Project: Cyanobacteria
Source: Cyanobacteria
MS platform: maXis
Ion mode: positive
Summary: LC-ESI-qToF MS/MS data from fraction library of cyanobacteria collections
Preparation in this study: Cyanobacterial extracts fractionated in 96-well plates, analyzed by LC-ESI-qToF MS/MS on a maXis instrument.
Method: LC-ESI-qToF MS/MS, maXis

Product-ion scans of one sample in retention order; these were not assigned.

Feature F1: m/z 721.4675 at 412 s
m/z  I
147.1151  75
173.0786  70
285.1807  62
321.1574  62
326.2454  75
331.2245  127
359.2204  62
360.2356  62
369.2490  69
382.2370  93
414.2601  74
418.2112  1000
419.2144  244
420.2094  591
421.2135  138
438.3341  75
527.3331  65
721.4746  65

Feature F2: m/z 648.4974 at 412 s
m/z  I
75.9896  45
157.1018  40
174.0197  40
326.2457  110
331.2278  48
342.2155  62
343.1791  42
343.2252  56
344.2563  46
345.2383  1000
346.2425  217
349.1754  219
349.2584  61
350.1831  73
362.0616  41
379.2533  41
468.3551  48
645.4302  41

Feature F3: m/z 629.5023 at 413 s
m/z  I
149.1398  23
304.2625  34
305.2659  30
323.2542  27
326.2453  1000
327.2473  279
328.2534  36
331.2249  62
344.2560  99
345.2534  27
346.2425  25
364.2535  24
367.2636  24
629.4995  338

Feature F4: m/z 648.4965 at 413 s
m/z  I
153.0580  50
203.0888  45
205.0900  47
243.1366  48
326.2453  222
327.2506  48
331.2271  54
343.2221  60
344.2655  58
345.2387  1000
346.2421  193
347.2592  46
349.1770  570
349.2719  52
350.1775  89
360.2618  47
506.8554  51
648.4921  58

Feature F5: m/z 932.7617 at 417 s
m/z  I
158.9704  32
227.1145  33
257.1936  32
268.9632  33
315.1993  40
326.2442  1000
327.2498  226
336.8648  35
344.2560  77
367.2597  32
372.1800  36
437.3350  35
458.9338  32
511.3225  44
629.4989  454
630.4968  276
631.5032  84
634.0915  38

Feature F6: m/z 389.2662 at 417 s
m/z  I
137.0600  93
151.1070  62
193.1219  80
213.1694  77
246.1365  64
279.1742  72
289.1425  62
309.2058  362
310.2657  71
327.2403  62
331.1370  65
336.2767  71
355.2296  71
369.2426  81
371.2742  86
376.2366  64
387.2465  219
389.2649  1000

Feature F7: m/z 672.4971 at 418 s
m/z  I
201.1254  64
227.9547  72
259.1628  64
304.2626  64
326.2446  1000
327.2482  561
331.2242  101
340.2951  64
344.2569  216
345.2383  194
346.2539  143
349.1670  68
367.1774  74
369.2402  302
370.2474  106
475.1400  68
624.7906  76
672.5024  198

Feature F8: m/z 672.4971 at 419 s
m/z  I
149.0959  55
311.3023  48
317.2089  48
325.2302  45
326.2430  1000
327.2490  219
328.2540  61
344.2553  74
345.2393  103
346.2415  54
347.2588  49
349.1718  86
349.2063  49
369.2391  302
370.2451  104
388.2612  45
395.2043  51
672.4899  58

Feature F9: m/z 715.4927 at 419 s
m/z  I
131.0839  53
161.1327  43
210.9962  43
324.2037  57
325.2112  45
345.2377  151
346.2491  62
355.0610  44
367.2061  78
368.1848  58
369.2388  1000
370.2446  277
371.2510  83
397.2838  46
406.1790  45
413.2692  116
414.2654  50
712.4428  44

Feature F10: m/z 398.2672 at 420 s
m/z  I
98.9785  65
116.0697  53
152.0309  60
160.9865  69
191.1750  48
207.1727  47
217.0658  51
232.0233  48
252.1672  146
300.2025  48
321.2345  53
322.0891  93
322.2511  52
356.2255  47
364.1208  52
384.3041  48
396.2593  62
398.2660  1000

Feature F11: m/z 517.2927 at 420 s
m/z  I
137.0999  93
181.1230  100
189.1609  84
225.1369  91
274.1441  93
302.3265  88
307.2071  84
315.1070  222
361.1766  86
423.2516  122
450.2246  91
458.3461  110
477.0556  97
478.0546  95
480.0357  112
482.0455  197
515.2854  98
517.2915  1000

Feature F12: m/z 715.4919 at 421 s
m/z  I
149.0621  82
297.2278  76
298.1307  79
345.2402  658
346.2419  182
349.1737  131
350.1817  94
367.1876  90
369.2376  1000
370.2424  270
371.2463  139
387.2473  102
389.2667  148
391.1041  222
398.2669  324
429.2546  78
440.1570  82
586.3342  84

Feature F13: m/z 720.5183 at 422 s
m/z  I
301.2264  21
345.2407  133
346.2385  37
349.1758  25
398.2669  1000
399.2718  274
400.2726  56
439.2477  21

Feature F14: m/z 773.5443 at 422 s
m/z  I
199.1582  33
208.1363  21
217.0337  23
301.2133  26
342.0786  26
345.2398  48
384.6750  23
389.2704  22
397.2305  47
398.2674  1000
398.8130  25
398.9267  23
399.2055  23
399.2708  402
400.2792  61
450.2948  34
771.4827  34
773.5462  113

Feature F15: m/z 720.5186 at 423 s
m/z  I
149.0767  31
209.0903  29
237.1733  32
313.2174  32
321.2302  37
345.2401  231
346.2377  64
347.2499  30
367.2754  33
395.2524  41
397.2267  32
398.2673  1000
399.2682  333
400.2659  89
447.9224  53
533.3000  30
546.1788  36
585.2701  30

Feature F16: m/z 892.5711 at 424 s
m/z  I
145.1094  96
153.0926  95
294.9954  88
352.8828  91
353.1819  110
391.2789  98
398.2643  1000
399.2677  408
400.2799  112
409.2234  89
434.2823  137
453.2994  172
462.2481  93
493.2892  86
516.0159  117
517.2852  285
537.3237  89
706.8571  93

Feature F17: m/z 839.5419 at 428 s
m/z  I
177.1071  53
246.1275  72
259.0800  57
275.1696  70
343.2280  53
345.2420  336
346.2420  86
352.1910  58
371.2172  67
407.3254  58
412.3607  55
517.2902  1000
518.2949  536
519.2969  113
569.1359  56
627.4253  55
704.8636  61
770.3284  66

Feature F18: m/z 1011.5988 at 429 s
m/z  I
177.1577  62
293.1530  57
315.1010  56
389.2508  56
413.9832  63
449.1575  63
476.5260  56
500.3103  62
510.2981  65
517.2917  1000
518.2963  335
518.3726  85
519.2944  137
565.2508  58
686.4481  70
735.2604  58
749.7968  62
815.3205  62

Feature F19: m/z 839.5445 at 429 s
m/z  I
131.0865  47
135.0089  49
158.9607  38
180.0776  42
209.0416  42
218.1198  46
225.1610  38
345.2442  132
346.2445  64
363.2409  70
367.2108  52
411.3679  59
423.2588  45
445.2904  40
497.2770  49
517.2928  1000
518.2936  387
519.3029  92

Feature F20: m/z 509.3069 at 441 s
m/z  I
132.0999  59
143.0875  59
181.0936  58
194.1032  89
250.1620  188
251.1673  61
259.1699  79
278.1613  164
296.1747  133
297.1872  55
453.3026  72
468.3560  84
473.3094  58
489.7998  65
506.2947  73
507.3246  185
507.8058  57
509.3058  1000

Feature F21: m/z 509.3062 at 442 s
m/z  I
133.1043  34
180.0921  33
194.0988  51
219.1378  56
229.1526  37
246.9871  35
250.1648  146
251.1707  44
261.1857  38
278.1574  89
296.1675  56
389.2784  32
467.2760  56
467.3353  42
468.3147  56
507.3274  131
507.7961  56
509.3047  1000

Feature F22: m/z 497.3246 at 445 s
m/z  I
173.1348  136
189.1911  120
196.0676  182
226.9495  187
311.8807  98
381.2755  98
438.3098  106
454.3393  115
455.3125  128
459.3473  1000
460.3436  165
465.3459  207
466.3448  128
477.3652  138
494.5664  291
495.3460  113
495.5655  232
497.3288  209

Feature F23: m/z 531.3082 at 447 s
m/z  I
105.0675  65
176.0706  61
262.9246  65
273.1466  73
276.1672  69
314.8886  65
323.1551  62
357.2355  64
363.2176  76
384.1245  66
398.2405  70
411.2502  62
438.1719  83
440.2862  73
466.2177  76
495.2928  64
529.2925  72
531.3068  1000

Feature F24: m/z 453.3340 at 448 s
m/z  I
125.1007  36
139.0801  32
143.0836  54
158.1140  37
169.1069  32
204.0794  34
227.1352  38
238.9135  33
241.1516  31
256.1350  35
271.1439  34
313.1252  37
377.2870  31
397.2290  48
438.4144  34
451.2796  65
451.3277  65
453.3317  1000

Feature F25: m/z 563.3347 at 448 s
m/z  I
147.0788  144
171.1156  83
180.0477  111
182.1389  91
195.1513  97
211.2013  90
221.0774  98
286.3073  84
323.0580  88
348.1843  135
362.1674  95
365.2496  86
426.3030  95
467.6660  95
519.3416  116
561.2564  123
561.3295  155
563.3331  1000

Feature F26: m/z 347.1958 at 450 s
m/z  I
107.0860  69
126.0596  78
133.1009  71
147.1151  87
201.0972  83
223.1554  69
261.1784  87
263.2567  108
295.1994  76
301.2130  71
303.1847  78
317.6590  72
327.2740  76
329.1775  78
332.2678  80
343.1863  83
345.2379  415
347.1947  1000

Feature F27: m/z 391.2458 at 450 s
m/z  I
103.0599  66
107.0942  95
149.0258  130
167.0288  89
173.0943  66
180.9834  81
217.1681  69
235.1638  64
251.1819  81
259.1629  72
293.1965  81
323.2656  97
329.2417  66
353.1737  113
362.2545  67
374.2361  74
389.3244  74
391.2449  1000

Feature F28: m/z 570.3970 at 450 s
m/z  I
121.0699  80
132.0402  106
197.9829  112
201.1169  90
222.0511  80
234.1610  90
242.2034  80
257.1057  93
272.1442  131
275.1692  93
319.1680  93
341.1844  181
382.2427  84
405.1432  91
464.2472  88
535.3705  112
536.3729  86
570.3936  1000

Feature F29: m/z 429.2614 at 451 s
m/z  I
133.0666  37
151.1512  38
157.0954  36
173.1284  56
198.1455  48
226.9501  85
270.1360  57
286.1864  35
335.2561  38
369.2223  35
379.1953  38
402.4060  71
409.2994  52
413.3386  48
427.2268  45
427.2776  49
427.2906  48
429.2610  1000

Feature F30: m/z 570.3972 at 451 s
m/z  I
135.1150  82
173.0774  68
193.0944  68
237.1639  72
248.1951  70
273.1991  70
300.0919  92
309.2399  92
362.8307  75
362.9293  85
406.1735  75
417.3048  70
427.3229  92
461.3112  73
481.1360  75
537.3599  80
538.3798  73
570.3944  1000

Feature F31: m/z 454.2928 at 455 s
m/z  I
149.0257  61
229.1193  65
229.1584  66
239.8222  64
270.9644  59
285.2417  68
335.3404  76
416.1811  107
417.1687  114
419.1772  61
439.3227  68
441.3379  94
451.2172  94
451.3086  76
452.2875  78
452.3260  92
452.3753  120
454.2902  1000

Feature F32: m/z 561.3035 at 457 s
m/z  I
150.1255  62
273.1829  62
288.9263  67
297.0970  72
298.1112  67
357.1127  1000
358.1216  180
358.1876  72
359.1206  93
372.2183  62
497.4206  62
517.2971  62
529.3091  65
546.0433  63
558.3358  83
559.3162  118
559.4036  122
561.3054  473

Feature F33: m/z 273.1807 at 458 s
m/z  I
98.0679  55
103.0519  47
118.0998  51
123.1124  52
125.1008  58
131.1136  57
192.1857  59
211.2067  67
212.2075  144
229.2140  147
230.2190  456
231.2200  57
247.2367  52
248.2295  159
252.0395  67
271.0717  103
271.1212  56
273.1794  1000

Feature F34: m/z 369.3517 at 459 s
m/z  I
109.1025  114
131.0840  67
135.1179  77
141.9585  69
147.1167  262
149.1319  58
151.1485  67
161.1335  142
184.9886  76
215.1825  70
219.2124  59
229.1962  59
259.2435  67
267.1655  60
285.1327  63
303.1450  120
346.1667  85
369.3503  1000

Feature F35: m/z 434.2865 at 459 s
m/z  I
173.1336  84
213.1492  91
214.1701  95
244.2143  95
254.1424  95
255.1776  99
273.1773  84
295.1693  128
297.0251  86
313.1783  162
374.2688  135
397.2300  135
397.3215  111
415.3194  117
431.2938  86
431.4097  131
432.2755  181
434.2881  1000

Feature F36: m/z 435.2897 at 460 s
m/z  I
107.0842  383
141.1272  392
189.1310  375
189.1728  367
266.8662  367
267.1653  392
290.2177  383
298.2856  383
308.2189  508
337.2453  375
346.1833  392
374.2656  834
375.2593  392
397.2307  450
414.1370  383
414.2990  450
415.3608  467
435.2898  1000

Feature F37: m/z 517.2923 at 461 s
m/z  I
163.1092  41
191.1834  26
208.0789  26
229.1496  30
270.6993  27
371.2753  26
431.1700  26
432.8450  30
435.2909  27
479.3520  59
482.7096  26
484.1095  33
485.2803  26
514.2342  36
515.2996  53
515.3150  52
515.3605  32
517.2926  1000

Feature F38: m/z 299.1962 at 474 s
m/z  I
50.9936  40
151.1560  42
163.1495  43
172.9896  45
194.9902  42
219.2090  42
220.2140  50
238.2249  112
243.1302  43
250.2619  44
256.1415  41
256.2307  59
256.2593  45
258.2796  46
259.1597  41
279.2115  48
297.2033  51
299.1955  1000

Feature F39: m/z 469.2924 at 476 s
m/z  I
189.1580  85
191.1363  102
226.1409  87
260.1635  98
281.1128  96
325.1827  102
339.2098  89
367.2979  98
391.2784  94
412.2791  210
447.7998  90
466.3291  135
466.5316  476
467.3213  127
467.3344  149
467.3464  253
467.5388  207
469.2894  1000

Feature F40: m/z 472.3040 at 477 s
m/z  I
82.9249  30
166.0957  16
174.9712  13
189.1279  15
343.1940  24
343.2207  19
394.3150  14
412.2820  121
422.1968  15
428.7225  13
433.2649  14
435.2805  25
455.3751  22
469.2950  44
469.3830  19
469.7903  16
470.2902  67
472.3039  1000

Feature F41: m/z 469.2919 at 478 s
m/z  I
122.0726  89
133.1010  93
163.1064  91
269.1459  91
289.1597  96
296.3054  100
330.9020  100
366.2575  93
411.2057  100
412.2790  1000
413.2920  118
450.3276  114
466.2949  103
466.3307  180
466.5315  347
467.3434  165
467.5266  172
469.2876  392

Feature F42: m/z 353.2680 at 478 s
m/z  I
128.0626  88
165.0920  94
183.1072  88
205.0928  115
210.2195  101
218.1810  103
219.2139  96
243.1242  101
269.1459  86
285.1909  86
308.1456  96
312.1615  88
320.3104  90
332.1193  99
333.2844  109
351.1712  92
351.2302  1000
353.2645  344

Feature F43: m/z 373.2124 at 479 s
m/z  I
105.0694  65
146.1007  62
192.1138  64
221.0469  64
236.9797  75
255.0946  75
257.2252  62
271.1700  87
305.2668  69
311.2126  66
331.2225  71
334.0908  64
347.6980  69
370.3068  66
370.3560  168
371.1530  101
371.2536  215
373.2112  1000

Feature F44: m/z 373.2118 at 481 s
m/z  I
117.0535  59
137.9983  61
147.1163  87
162.1346  62
176.9880  58
201.1662  77
207.1354  59
207.2070  64
238.7539  61
261.2592  84
267.0089  78
283.2621  84
304.2539  61
370.3481  68
370.3781  61
371.2509  118
371.3599  59
373.2112  1000

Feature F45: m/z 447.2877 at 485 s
m/z  I
149.1301  64
166.0958  67
173.0788  64
216.1140  62
217.1655  66
247.1869  72
268.1123  66
300.1887  89
312.6717  72
320.8771  64
340.2186  68
364.1246  64
365.1086  68
389.1718  68
409.2151  66
445.2856  106
445.3176  122
447.2873  1000

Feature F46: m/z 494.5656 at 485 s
m/z  I
171.0898  98
171.1237  82
198.0756  70
221.1332  85
231.1900  70
232.1803  99
246.0869  106
288.9265  70
355.2002  75
415.2792  79
430.9175  73
434.3017  140
441.3684  70
444.3162  70
453.3246  71
479.3586  75
492.3055  99
494.5676  1000

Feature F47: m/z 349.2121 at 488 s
m/z  I
148.0606  27
176.1527  26
193.1003  42
207.1042  24
240.2293  34
262.1931  40
267.2499  31
279.2382  31
287.2595  29
305.2539  40
331.1959  28
347.1877  26
349.2105  1000

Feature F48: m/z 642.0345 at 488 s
m/z  I
141.0917  78
282.1351  70
284.2648  70
299.0972  70
301.2104  71
305.1711  77
342.0676  84
343.1899  157
359.2208  93
391.2477  75
407.6674  74
421.2782  77
499.2471  75
638.5096  70
639.4085  206
639.5901  71
640.4260  83
642.0347  1000

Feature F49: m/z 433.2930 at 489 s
m/z  I
98.1073  70
149.0255  96
160.9837  68
181.1093  93
226.9489  75
293.2153  75
298.0375  75
312.3055  68
343.1997  70
387.2505  218
388.2479  187
389.2696  84
396.2929  71
402.4032  170
415.2139  78
430.4022  123
431.4029  131
433.2914  1000

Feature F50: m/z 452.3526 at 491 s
m/z  I
123.0814  107
135.1171  100
138.0962  113
156.1504  98
219.1690  107
234.1849  390
235.1878  188
246.1841  348
247.1907  146
248.1933  91
265.1908  111
271.1373  91
365.1498  95
367.1945  102
413.2626  155
424.3552  124
440.7867  93
452.3492  1000

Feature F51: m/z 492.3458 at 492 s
m/z  I
153.1270  35
166.9791  32
181.0988  30
210.0840  36
221.1153  32
228.0481  36
242.2811  38
256.0876  30
256.1672  306
257.1673  43
259.1677  199
260.1712  41
437.1229  30
449.2820  31
452.2828  31
473.3207  44
490.3428  63
492.3437  1000

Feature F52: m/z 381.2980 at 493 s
m/z  I
106.9543  35
148.1160  40
151.1570  43
153.1318  36
182.0827  40
197.0098  40
197.1538  105
201.1675  39
243.9455  58
296.1614  39
305.1142  44
313.1113  39
325.2112  60
334.1573  49
338.7700  39
343.2233  51
349.2918  35
381.2963  1000

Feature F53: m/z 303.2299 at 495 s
m/z  I
107.0652  122
137.0296  139
147.9777  122
151.1533  159
153.0946  124
171.1180  127
238.8825  132
261.1841  202
267.2163  139
270.2040  146
271.1534  124
275.1292  132
281.1755  146
281.6963  137
285.1634  139
287.1415  134
301.1266  495
303.2290  1000

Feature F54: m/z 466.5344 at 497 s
m/z  I
128.9014  58
132.9930  55
189.1304  70
191.1003  49
213.1432  51
214.1146  57
220.1751  62
225.0468  59
230.1499  57
232.1732  81
270.3090  51
336.2146  50
383.2314  58
420.3114  58
429.2944  116
431.3092  59
463.7772  50
466.5321  1000

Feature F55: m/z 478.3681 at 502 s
m/z  I
147.1174  94
149.0253  70
166.0929  66
169.0964  82
175.0736  70
244.0927  67
250.0728  66
285.2241  66
423.3152  127
432.3269  1000
433.3261  522
437.2178  81
457.3742  78
460.3066  67
461.3617  84
475.3159  70
476.3703  66
478.3662  698

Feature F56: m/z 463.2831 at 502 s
m/z  I
151.1485  187
163.0350  202
171.1351  378
175.1474  195
191.1140  232
200.9532  172
218.1848  240
220.0983  169
232.1738  183
247.1448  191
251.1754  183
282.1826  270
325.2180  172
335.2447  229
337.2222  172
357.1483  210
461.3041  442
463.2805  1000

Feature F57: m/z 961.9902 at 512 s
m/z  I
187.1507  281
215.1456  576
233.1538  446
244.1749  270
565.1021  450
566.1027  334
567.1058  604
591.0846  489
592.0831  291
593.0778  1000
594.0857  345
595.0729  363
609.0972  712
610.0956  392
611.0954  619
612.0936  327
613.0872  241
961.9856  457

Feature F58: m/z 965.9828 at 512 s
m/z  I
215.1424  233
233.1532  584
468.9579  205
565.1164  185
567.1064  352
569.0925  187
591.0782  508
593.0864  1000
594.0854  420
595.0797  300
609.0958  244
611.0968  488
612.0922  212
613.0930  271
622.0977  162
638.1077  205
963.9792  583
965.9785  623

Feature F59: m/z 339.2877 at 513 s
m/z  I
95.0839  75
124.9917  66
134.9969  55
169.1043  75
202.1114  64
222.0807  58
244.1955  59
254.1073  64
271.9997  56
279.0345  62
307.1786  61
313.7065  65
323.1403  66
331.2018  62
337.1092  65
337.2334  65
337.3503  56
339.2861  1000

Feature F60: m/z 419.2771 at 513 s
m/z  I
129.0664  74
143.8845  74
145.1019  95
211.1464  67
293.1812  72
294.1785  77
329.1996  72
339.2842  143
340.2854  76
341.2979  83
355.2235  91
376.2520  74
388.7160  76
400.3353  76
407.2806  69
417.2800  74
417.3264  110
419.2765  1000

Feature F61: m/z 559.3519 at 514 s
m/z  I
134.1084  61
173.0656  62
277.1037  61
296.1924  72
313.2805  61
317.1488  87
329.8531  67
339.2941  61
344.2527  69
389.2147  60
402.2929  66
470.0578  63
495.3120  57
521.3735  69
541.3378  219
541.4961  69
546.7874  61
559.3467  1000

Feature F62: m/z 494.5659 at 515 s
m/z  I
177.0914  20
197.1611  19
256.1664  36
257.1717  22
259.1026  19
259.1631  21
259.2532  20
288.9240  40
323.9966  20
362.9260  27
436.3188  38
439.3561  21
450.3979  19
458.2782  20
460.2483  19
491.2718  26
492.3404  60
494.5650  1000

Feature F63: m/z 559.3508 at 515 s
m/z  I
118.9666  80
143.0697  76
157.0148  70
161.8207  65
173.0816  85
229.0109  60
233.1123  61
243.1245  61
255.2289  64
284.1942  60
307.2687  94
402.2735  79
438.4890  68
461.4828  60
492.3882  64
514.3287  65
541.3394  94
559.3483  1000

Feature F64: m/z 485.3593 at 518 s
m/z  I
130.9953  59
137.0602  55
149.0937  52
200.0154  56
201.1568  56
305.1319  54
352.2139  54
365.1505  63
369.1974  52
371.2365  64
411.1939  54
443.3479  70
451.3821  55
482.2787  89
483.2596  75
483.3294  126
483.3754  152
485.3592  1000

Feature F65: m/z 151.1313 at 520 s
m/z  I
91.0532  119
93.0693  125
98.9588  119
105.0595  122
111.0846  125
118.0676  142
120.0798  330
121.0855  125
130.9612  139
134.1014  131
135.1045  1000
136.1082  242
148.1236  158
151.1322  278

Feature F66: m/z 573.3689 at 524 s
m/z  I
138.0633  98
149.0959  102
155.0708  90
169.0500  115
187.1463  109
220.9317  90
227.2073  92
273.1464  92
276.1901  82
278.2043  104
395.3190  88
425.1741  90
446.2892  84
494.5354  82
539.4188  84
556.3643  148
571.4001  221
573.3644  1000

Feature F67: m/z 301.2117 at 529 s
m/z  I
71.8822  72
112.1314  50
125.0899  51
159.1207  79
206.1773  54
210.1073  59
220.2052  48
231.1356  57
239.2394  45
241.2417  57
257.2430  76
258.2512  277
259.2541  87
267.1749  62
276.2613  79
277.2233  55
299.1865  47
301.2104  1000

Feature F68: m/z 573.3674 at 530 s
m/z  I
97.0480  37
101.0440  39
171.0821  38
178.9950  41
235.1735  35
269.7113  36
373.1906  54
404.3474  40
438.1973  44
509.4126  43
532.3309  35
555.3502  107
556.3615  48
556.3798  55
570.3290  70
570.8512  37
571.4000  48
573.3665  1000

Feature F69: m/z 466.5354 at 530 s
m/z  I
133.0622  26
180.0668  26
223.0667  29
242.2846  55
243.3044  33
243.9504  30
247.1651  25
283.1887  26
345.2766  28
401.2971  83
405.2642  31
406.2943  35
446.3235  45
450.3303  33
463.3209  37
464.2899  29
464.3265  25
466.5350  1000

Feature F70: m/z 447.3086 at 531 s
m/z  I
131.0477  31
153.0976  31
199.2031  33
257.2442  62
294.2297  31
295.1978  74
303.2303  81
303.9029  35
307.1548  31
311.1327  35
313.2039  50
331.2129  41
379.2836  81
380.2827  51
381.1861  35
405.1520  32
413.3428  37
447.3069  1000

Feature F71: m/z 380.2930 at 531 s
m/z  I
144.1019  228
145.1046  108
163.1462  101
180.1442  123
211.1469  106
221.1954  101
226.1801  101
283.2422  175
295.1974  239
296.1918  132
301.2120  127
301.2965  108
313.2108  144
361.2829  149
363.2947  261
378.1890  108
378.2976  166
380.2892  1000

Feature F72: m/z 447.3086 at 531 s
m/z  I
257.0947  14
257.2437  17
276.2241  18
276.7311  15
285.2244  14
293.9161  16
294.2437  25
303.2376  22
332.2209  22
379.2807  46
404.8396  16
405.0154  15
410.3427  18
413.3457  25
428.3683  13
444.3189  18
445.3299  29
447.3079  1000

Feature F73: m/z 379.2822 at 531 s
m/z  I
109.1010  45
110.0696  51
155.1526  57
174.9976  48
178.1333  45
209.1448  48
251.1821  45
255.2062  74
267.1748  61
295.1897  103
313.2003  91
331.2220  75
349.2200  47
363.3098  45
377.2424  52
377.3015  109
377.3416  49
379.2819  1000

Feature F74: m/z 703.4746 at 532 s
m/z  I
129.9928  101
163.1089  99
177.1150  105
273.1432  105
335.2171  171
336.2274  156
355.0836  124
369.2261  99
391.2483  137
436.2953  126
658.4672  120
660.5009  103
684.5620  107
695.4860  118
700.9436  99
701.3919  114
701.4692  111
703.4730  1000
